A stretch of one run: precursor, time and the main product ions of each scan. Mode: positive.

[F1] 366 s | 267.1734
BEGIN PEAKS
98.984:10000
100.988:1752
102.925:1752
118.922:1146
119.103:510
127.009:1146
133.069:1242
133.968:828
134.072:1497
135.074:988
136.930:1179
136.993:1338
138.962:1592
145.021:1910
149.000:1083
154.946:1625
158.998:1146
171.028:1528
172.951:1625
190.965:2325
191.948:2134
194.908:1879
198.900:1465
203.928:1625
208.914:1497
211.193:478
212.920:2070
230.928:1465
234.038:1560
237.755:1019
238.963:1274
END PEAKS

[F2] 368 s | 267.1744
BEGIN PEAKS
98.985:10000
105.070:3374
118.922:2952
129.102:1326
134.942:2651
136.931:2710
156.900:4216
157.017:1326
164.920:2469
164.986:2891
177.899:2651
180.967:3193
184.011:3555
184.054:3132
184.927:2590
192.903:3613
194.907:2710
199.035:3674
199.957:2651
200.943:2771
201.903:3796
204.915:3735
212.964:2048
222.932:2952
230.934:3252
239.914:3252
239.939:4700
249.943:1205
256.970:4036
258.888:2048
END PEAKS

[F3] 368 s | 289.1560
BEGIN PEAKS
112.993:3169
118.922:4578
119.018:2747
125.004:3872
129.070:3872
134.942:3521
136.929:10000
152.950:3240
154.943:5703
158.931:3733
160.927:3804
162.944:3240
178.922:2888
179.002:3027
184.068:4578
186.938:4155
188.913:3169
194.912:4788
195.866:4365
198.962:4226
200.932:4648
202.943:2957
206.903:2888
210.892:3240
210.927:3662
213.269:3098
214.894:4507
216.926:3662
230.928:4226
230.955:4297
238.950:3804
241.996:4507
248.934:4014
250.866:3311
256.948:3872
282.996:2676
END PEAKS

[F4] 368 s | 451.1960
BEGIN PEAKS
206.036:3782
218.071:5464
290.905:3950
292.908:3782
294.911:5464
301.140:3613
304.127:3613
305.176:5464
313.208:4370
313.280:6890
316.866:10000
319.203:4033
321.227:4285
341.000:4202
348.862:4958
352.178:4539
354.868:4202
360.919:4202
362.853:5210
367.383:4453
368.868:4790
369.889:6221
371.894:4958
376.398:6470
386.857:3950
387.153:6221
388.158:3865
405.166:8823
406.170:3782
412.201:3782
416.812:7480
423.174:7563
423.879:4119
424.189:7310
435.849:3782
449.263:4202
END PEAKS

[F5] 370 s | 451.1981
BEGIN PEAKS
154.093:2344
181.031:1486
221.224:2178
227.064:1584
239.249:1980
265.057:1980
282.276:2507
292.983:1420
293.849:2311
300.891:1683
302.948:1486
313.278:10000
325.800:1584
335.867:1782
350.402:1782
350.879:1947
352.135:1848
358.767:1617
360.873:1617
366.860:1782
368.879:1980
371.138:1486
372.132:1782
375.950:1914
385.133:1420
386.175:2377
401.104:2013
405.161:6929
405.208:1749
418.345:1486
423.170:3433
426.250:3135
434.877:1650
444.169:1486
446.130:1650
449.128:1486
END PEAKS

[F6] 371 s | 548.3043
BEGIN PEAKS
104.108:2255
109.101:1699
110.040:1602
110.103:1602
117.070:1699
120.967:3333
163.159:1929
177.162:2026
184.076:1635
195.007:1635
197.108:1732
205.197:1635
208.001:10000
209.001:1863
217.199:1929
246.972:2124
261.186:2255
266.263:1699
289.254:2681
336.915:1896
339.291:5522
340.297:1830
342.122:2157
360.926:1635
363.289:6406
386.475:2321
412.961:1699
427.278:1635
440.820:1699
441.234:1896
442.242:1765
457.135:1896
463.501:1699
465.951:1732
469.545:1797
545.357:1830
END PEAKS

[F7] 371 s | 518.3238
BEGIN PEAKS
95.089:1102
104.110:2100
146.983:10000
147.082:1143
147.116:1039
184.072:4365
214.987:1164
230.916:1102
240.102:1102
249.116:1434
252.033:1268
257.248:1185
313.276:7588
314.281:2766
356.373:1143
380.875:1206
381.356:1143
384.811:1060
388.157:1102
402.855:1122
416.848:1227
423.166:1081
424.494:1122
428.995:1227
434.014:1039
438.829:1102
442.288:1039
450.808:1164
457.233:1685
459.253:5386
460.243:2454
461.259:2495
465.964:1102
468.528:1434
472.871:1206
500.810:1143
END PEAKS

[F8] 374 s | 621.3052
BEGIN PEAKS
109.101:5146
129.059:5840
176.989:4258
185.084:4158
204.004:6338
265.008:5742
289.248:7524
294.262:6533
339.286:5347
340.297:4355
363.301:4158
379.276:5444
396.823:3862
438.787:4158
441.228:10000
448.727:5347
457.224:5942
459.246:4951
459.278:5942
470.827:4851
474.808:5146
474.890:7329
484.256:5547
492.260:5742
492.291:4355
494.426:6138
495.834:4456
502.201:5742
502.276:4060
506.816:4158
522.257:7031
540.008:5347
594.278:5249
602.794:6636
604.310:4851
621.304:9800
END PEAKS

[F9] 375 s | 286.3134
BEGIN PEAKS
104.106:3801
112.992:3718
114.918:4463
117.068:4875
118.921:5039
136.932:10000
139.030:6196
150.940:3472
154.940:4297
172.946:3472
173.931:4133
178.912:3635
180.957:6279
184.074:9917
186.079:4050
198.918:9834
198.963:3555
204.152:4712
210.950:4050
210.973:3718
214.920:4712
216.944:7109
217.945:4050
224.910:4380
231.936:6279
234.934:6113
244.928:5869
249.934:4958
251.917:5371
252.954:6035
260.936:4546
266.946:3884
268.300:4297
269.920:4546
270.931:4133
270.957:4050
END PEAKS

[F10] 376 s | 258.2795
BEGIN PEAKS
104.108:1791
104.915:2532
118.921:1791
121.107:2839
133.983:3318
134.942:2184
136.932:7466
140.916:2140
142.988:2532
154.942:2271
156.915:2925
170.094:2664
172.960:3975
181.056:2969
191.945:2751
192.953:1965
196.918:1659
198.919:3362
200.924:7949
210.927:1965
210.967:5459
212.915:2620
216.926:4148
217.939:2532
218.936:3318
223.926:1747
229.940:1703
230.895:1921
230.925:1747
232.932:2227
234.945:5020
236.950:10000
244.909:2839
252.956:4236
253.949:1877
254.957:2227
END PEAKS

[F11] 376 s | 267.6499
BEGIN PEAKS
104.108:5063
112.991:7930
118.920:3120
119.001:2007
125.000:1975
130.106:2070
131.003:3567
135.919:1752
136.933:3218
163.014:2102
163.955:1975
167.043:4553
172.953:3408
180.956:3218
184.075:10000
193.963:2134
198.972:3472
206.891:1688
210.970:5127
217.918:1975
228.981:2708
230.958:2166
239.939:2676
240.112:1752
241.008:1815
251.945:1752
258.047:1847
264.917:1942
END PEAKS

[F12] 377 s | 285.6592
BEGIN PEAKS
104.112:4021
112.990:2847
122.106:1921
136.931:3167
139.154:1993
151.016:1780
160.125:2242
162.943:2170
166.067:1886
167.049:3132
173.017:1851
184.073:10000
186.902:2563
211.954:1993
214.993:2313
218.094:2847
222.932:2349
223.917:1851
224.966:2598
226.006:1921
226.918:2064
232.946:2135
236.900:2278
238.898:1851
240.023:2100
240.075:2100
241.075:1957
243.948:2029
245.922:1780
247.117:2847
254.996:1886
261.913:2313
268.301:2883
269.923:2135
END PEAKS

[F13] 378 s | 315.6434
BEGIN PEAKS
112.989:3684
149.043:4539
154.944:3289
156.036:3420
158.042:10000
175.025:3684
184.074:5986
195.970:3750
207.095:3882
214.919:7173
215.008:4736
224.922:3618
224.966:3157
232.931:4146
233.926:4211
236.223:3420
236.989:3684
237.154:3552
240.095:6313
242.898:4211
244.025:6187
250.940:3618
256.001:7041
256.945:3223
260.922:3420
262.884:5723
267.922:4539
272.095:4934
274.926:3948
277.168:4080
292.901:3948
295.202:3354
296.201:3289
296.912:4802
312.025:3289
313.206:3420
END PEAKS

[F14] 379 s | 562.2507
BEGIN PEAKS
106.050:1058
133.980:793
228.983:1464
235.979:1111
248.043:988
322.275:811
349.680:1182
352.122:1217
370.877:900
386.472:917
388.902:882
395.476:1146
406.495:1041
422.814:1041
440.866:864
444.219:1005
445.344:847
453.724:1323
454.025:811
457.207:3704
458.209:1428
466.849:970
475.215:10000
476.223:3545
477.219:917
478.331:882
481.095:1023
483.797:1058
488.246:1517
493.223:1958
495.719:811
498.488:1146
503.374:1076
516.248:1447
523.613:1005
532.234:847
END PEAKS

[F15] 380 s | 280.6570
BEGIN PEAKS
104.108:3638
112.993:2231
118.921:1635
125.000:7065
132.010:1248
136.932:10000
139.033:1266
154.942:4692
158.044:1335
162.945:1125
163.991:1195
166.067:1388
167.043:1160
172.951:1423
174.946:1406
181.025:2039
184.074:5327
192.958:7715
196.952:1283
210.094:1423
210.968:8296
214.964:1125
224.102:1177
228.981:4094
233.104:1125
240.100:4709
END PEAKS

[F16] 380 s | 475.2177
BEGIN PEAKS
104.108:3274
118.924:3274
130.072:3999
136.932:3274
192.964:3577
217.164:2727
222.024:3152
228.981:2605
284.290:2910
286.890:2788
299.908:3213
310.908:2666
319.804:3818
321.211:2546
324.136:2727
331.215:3333
335.891:3999
346.987:2727
363.904:2788
367.264:2849
383.879:2910
387.189:3333
397.148:2666
403.203:3455
403.267:3213
405.158:3696
407.105:4060
410.864:2910
425.187:3455
433.886:3635
435.218:3091
443.989:3213
455.048:3274
457.225:3030
473.309:3455
475.220:10000
END PEAKS

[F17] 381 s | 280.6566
BEGIN PEAKS
104.122:1107
112.016:1470
112.989:2844
118.919:1432
125.004:1164
126.007:1375
130.024:1278
131.086:1278
134.942:1069
136.933:10000
154.942:4524
165.032:1183
176.960:1221
181.030:2175
184.075:4331
185.919:1011
190.976:1030
192.892:1107
192.959:3015
203.913:1126
210.972:3816
214.993:1088
216.997:1202
218.892:1298
228.977:1240
234.904:1240
238.947:1050
240.103:3359
248.991:1050
256.849:1050
260.081:1278
260.958:1565
266.156:1107
END PEAKS

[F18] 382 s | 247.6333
BEGIN PEAKS
103.077:4075
144.937:4722
149.009:3982
154.068:3518
156.892:5371
164.925:5557
168.944:3057
172.954:5928
173.937:6021
180.951:7778
185.054:6294
188.096:1759
190.034:4629
192.006:5649
194.907:7593
199.996:4722
201.050:4814
201.988:1019
202.965:3611
206.926:5464
208.940:4260
209.928:3982
209.964:7964
210.947:4167
212.921:10000
214.958:4260
216.967:4907
229.195:3982
230.932:5000
231.942:5464
242.923:3425
END PEAKS

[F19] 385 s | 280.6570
BEGIN PEAKS
97.106:851
98.987:562
104.108:5708
105.113:632
112.991:4604
113.996:910
118.921:650
124.999:1200
131.002:1200
136.933:1501
139.029:603
149.033:432
154.941:473
158.040:1797
162.947:1962
163.017:709
165.024:443
167.045:910
180.960:1437
181.028:792
184.076:10000
185.079:1188
186.080:615
192.959:1442
198.968:1329
210.969:1578
224.116:508
226.017:952
228.980:1425
236.989:709
240.033:910
240.100:573
244.029:485
255.001:650
258.041:745
269.913:437
END PEAKS

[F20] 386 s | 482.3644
BEGIN PEAKS
101.104:697
104.107:10000
105.111:1467
125.000:1797
155.014:611
166.066:697
173.019:575
175.151:734
176.143:868
184.076:5293
184.105:648
185.081:1345
240.110:526
261.025:807
294.364:599
303.878:746
304.902:575
308.282:856
313.282:1161
327.034:734
339.295:1210
340.301:562
352.821:1198
378.366:562
388.871:575
394.831:526
403.119:807
403.667:611
404.860:844
407.029:734
410.945:905
439.108:758
468.825:880
470.818:599
480.344:844
482.364:2053
END PEAKS

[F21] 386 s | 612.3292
BEGIN PEAKS
104.107:8066
146.990:2825
188.093:1561
207.060:2416
236.906:1785
238.059:1896
241.050:1896
272.923:1970
304.975:2230
339.286:2007
365.124:2343
375.186:1561
385.175:1821
400.351:2119
438.204:1896
449.229:1561
459.191:2268
482.196:2119
485.181:1599
485.264:10000
486.270:6802
494.860:1859
505.914:1636
507.211:1599
507.289:2268
508.280:1710
516.515:1970
519.160:1599
520.853:2119
522.312:2156
525.230:1672
540.807:1934
544.345:6396
545.346:3345
564.294:1785
574.739:2305
END PEAKS

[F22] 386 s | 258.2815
BEGIN PEAKS
98.984:2063
104.104:2380
118.922:2646
134.938:1746
136.932:3228
147.923:1746
152.954:2698
156.945:2222
164.925:1799
170.910:2698
172.956:1587
176.982:1587
180.954:1852
184.932:3386
198.921:2275
198.970:2751
199.909:2698
199.924:3704
200.884:1852
200.926:10000
201.920:2169
202.005:1323
210.970:1693
212.915:1799
216.930:9204
218.935:4602
221.935:4709
226.923:2169
227.025:1164
234.943:4233
235.936:3809
236.950:8306
237.942:3967
238.941:2487
248.950:2910
252.952:8677
END PEAKS

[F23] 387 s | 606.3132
BEGIN PEAKS
104.107:10000
105.110:1815
198.968:1926
210.965:1963
253.001:1963
255.002:1963
275.051:1815
282.990:1888
286.048:1815
290.895:1963
314.086:2444
321.222:2556
339.221:3853
357.238:2185
390.855:1852
408.797:2520
426.834:2371
429.160:2925
445.227:1963
453.110:2222
454.725:2074
457.208:2037
461.224:2925
475.216:1963
485.308:2593
489.460:2185
493.236:2296
501.229:3704
502.236:3186
504.274:4592
505.289:4705
518.778:2037
527.254:1963
560.306:3555
560.357:2482
561.310:3000
END PEAKS

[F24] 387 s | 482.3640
BEGIN PEAKS
104.106:9312
104.128:1407
105.111:1437
107.083:1407
118.062:1407
121.068:1265
125.001:3965
137.131:1954
151.013:1609
166.063:2874
179.074:1437
181.020:1696
182.037:1466
184.074:10000
185.076:2815
198.976:1437
240.105:4253
254.907:1781
259.978:1666
294.911:1265
304.871:1350
310.915:1696
337.872:1494
338.868:1350
340.298:1265
354.883:1265
360.828:1810
372.124:1724
373.346:1379
394.910:1523
414.833:2213
417.344:1350
435.197:1696
464.358:1322
480.350:1350
482.362:1494
END PEAKS

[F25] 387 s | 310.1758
BEGIN PEAKS
97.100:2296
104.106:10000
119.001:2856
160.927:3113
171.033:3010
174.907:2296
178.124:2603
181.018:2296
184.076:2194
194.909:3726
214.920:3010
219.086:3113
222.906:2194
227.088:2194
232.956:2397
234.943:2551
238.929:2500
239.942:4695
240.889:3215
245.879:2959
249.188:2347
251.765:2754
256.014:2551
257.021:2194
258.050:3010
260.939:2397
269.912:5103
270.918:3164
286.934:2705
287.926:2500
288.927:5151
288.963:3928
289.932:2654
294.921:2705
END PEAKS

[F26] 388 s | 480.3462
BEGIN PEAKS
104.107:10000
105.107:2052
135.118:2411
166.072:2313
181.029:3193
184.074:6841
230.931:1792
240.099:6289
241.099:1661
241.975:1628
242.104:1726
257.066:1400
269.207:2150
303.323:2117
308.300:1759
313.208:1921
339.301:1531
340.295:1921
340.934:1628
363.297:1921
371.871:1433
401.252:2280
404.860:1726
406.178:1890
413.835:1433
414.827:1498
416.154:1661
416.182:1694
427.122:1824
427.163:1792
427.208:1628
433.202:1954
469.153:1987
477.348:1466
478.493:1433
480.349:4756
END PEAKS

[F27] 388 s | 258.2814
BEGIN PEAKS
118.921:8193
126.009:2000
134.951:2146
136.928:1951
147.981:3074
149.927:2341
154.939:2146
158.934:2878
158.963:2097
162.925:2195
167.004:2390
172.870:2341
172.915:2927
180.919:2830
180.938:2976
181.074:2000
182.916:2537
192.945:2244
194.976:1805
197.111:2439
198.925:2732
200.927:10000
202.894:2000
204.915:2585
212.944:2976
216.926:5317
217.933:2244
218.938:5122
225.917:2000
230.940:2000
234.940:4927
236.951:9561
252.955:3269
253.961:2244
254.959:2195
255.963:1805
END PEAKS

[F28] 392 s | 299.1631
BEGIN PEAKS
95.089:3750
97.988:4375
121.109:4822
124.995:3303
138.957:5537
140.914:5625
154.947:4731
158.927:4465
162.949:5894
180.957:3660
184.073:5713
184.881:4465
188.976:4553
190.965:4375
192.961:4375
194.911:8569
200.884:4197
200.906:5181
212.922:10000
218.880:4910
228.900:4019
230.925:3660
231.897:6787
236.925:4019
236.958:5444
239.043:5356
253.917:4822
254.924:5713
254.958:4644
261.910:4822
265.128:3750
272.999:3660
274.907:5981
278.900:4197
282.913:3303
296.910:3750
END PEAKS

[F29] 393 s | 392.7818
BEGIN PEAKS
149.020:5278
172.972:7407
206.185:4443
253.080:4907
276.903:4629
278.890:4722
292.915:5186
295.102:5093
295.198:5557
298.875:4722
301.067:5742
302.894:4722
311.080:6387
311.952:4907
312.915:6387
313.203:10000
313.913:5557
317.062:7222
320.990:6113
321.904:6021
325.140:5371
330.910:5093
337.214:4536
339.225:6758
340.912:4536
341.872:4814
342.192:4907
349.089:5742
350.857:5000
351.913:4536
354.022:4722
356.163:5649
357.983:6294
358.243:4814
359.885:4353
382.916:6113
END PEAKS

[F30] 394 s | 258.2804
BEGIN PEAKS
128.980:1660
130.979:1351
134.942:1274
152.961:2240
158.936:2046
163.960:2510
164.930:2278
176.944:1969
179.002:1467
193.011:1737
194.912:1621
196.912:1969
198.924:3938
199.923:1969
200.927:10000
201.918:1737
208.978:618
212.926:3591
215.043:734
216.927:4285
218.938:3745
219.926:1776
222.018:811
222.086:425
223.066:1815
234.944:1660
235.939:1312
236.950:5635
237.948:2625
238.843:734
252.952:5288
253.955:2162
254.953:2278
END PEAKS

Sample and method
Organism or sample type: Homo sapiens
Instrument: maXis
Clinical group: cystic fibrosis
Material: sputum
Extract: ethyl acetate then methanol
Method: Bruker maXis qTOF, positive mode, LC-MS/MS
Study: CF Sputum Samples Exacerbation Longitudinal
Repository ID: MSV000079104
